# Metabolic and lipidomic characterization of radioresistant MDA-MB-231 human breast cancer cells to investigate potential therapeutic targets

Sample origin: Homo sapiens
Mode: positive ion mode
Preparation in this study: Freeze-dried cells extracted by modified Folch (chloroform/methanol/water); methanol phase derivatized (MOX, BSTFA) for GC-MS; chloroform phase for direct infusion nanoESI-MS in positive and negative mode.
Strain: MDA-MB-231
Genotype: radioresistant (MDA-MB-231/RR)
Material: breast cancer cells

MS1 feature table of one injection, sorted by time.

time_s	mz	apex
108	826.4	2.0e4
108	576.4	3.7e4
108	631.1	2.1e4
108	609.8	3.8e4
108	623.0	2.6e4
108	676.4	2.1e4
108	843.4	2.1e4
108	580.5	2.1e4
108	467.2	2.1e4
109	609.5	3.5e4
109	686.8	2.4e4
109	752.4	2.0e4
109	1014.4	3.3e4
109	746.6	3.0e4
109	677.0	2.4e4
109	504.6	2.4e4
109	642.9	2.3e4
109	810.3	2.3e4
109	532.6	2.1e4
109	593.1	3.6e4
109	684.1	2.5e4
109	642.1	2.3e4
109	828.3	2.2e4
109	985.9	2.1e4
109	734.6	3.5e4
109	768.5	2.8e4
109	616.3	2.1e4
109	815.0	3.2e4
109	626.9	2.8e4
109	823.9	2.5e4
109	943.8	2.1e4
109	1072.2	2.0e4
109	640.8	2.9e4
109	806.5	2.9e4
109	734.6	2.7e4
109	626.1	2.7e4
109	797.1	2.5e4
109	763.2	2.1e4
109	615.0	2.0e4
109	1009.5	4.4e4
109	833.5	3.2e4
109	564.3	2.8e4
109	606.5	2.1e4
109	816.3	4.0e4
109	592.3	3.3e4
109	794.5	2.5e4
109	623.2	2.4e4
109	1168.1	2.3e4
109	795.5	2.1e4
109	1039.3	2.1e4
109	791.4	2.1e4
110	562.7	2.8e4
110	703.5	2.7e4
110	783.6	2.4e4
110	480.6	2.4e4
110	706.7	2.1e4
110	832.3	2.7e4
110	834.9	2.6e4
110	807.3	2.3e4
110	735.5	2.1e4
110	625.1	2.9e4
110	775.4	2.7e4
110	1036.3	2.4e4
110	827.7	2.1e4
110	782.1	2.1e4
110	586.4	2.2e4
110	824.3	2.2e4
110	823.4	2.1e4
110	616.9	2.0e4
110	746.5	3.8e4
110	896.3	2.9e4
110	829.2	2.5e4
110	639.0	2.2e4
110	629.1	2.1e4
110	820.7	3.9e4
110	816.7	3.5e4
110	814.7	3.3e4
110	624.8	2.9e4
110	808.5	2.8e4
110	759.6	2.8e4
110	718.3	2.6e4
110	1037.3	2.5e4
110	1033.0	2.5e4
110	763.0	2.4e4
110	1056.2	2.3e4
110	745.5	2.2e4
110	784.5	3.8e4
110	607.3	3.3e4
110	822.7	2.4e4
110	792.8	2.2e4
110	812.6	2.2e4
110	677.0	2.0e4
110	785.7	4.1e4
110	581.0	2.0e4
110	836.1	2.0e4
111	758.7	4.2e4
111	832.9	3.1e4
111	824.8	2.3e4
111	778.1	2.2e4
111	692.5	2.0e4
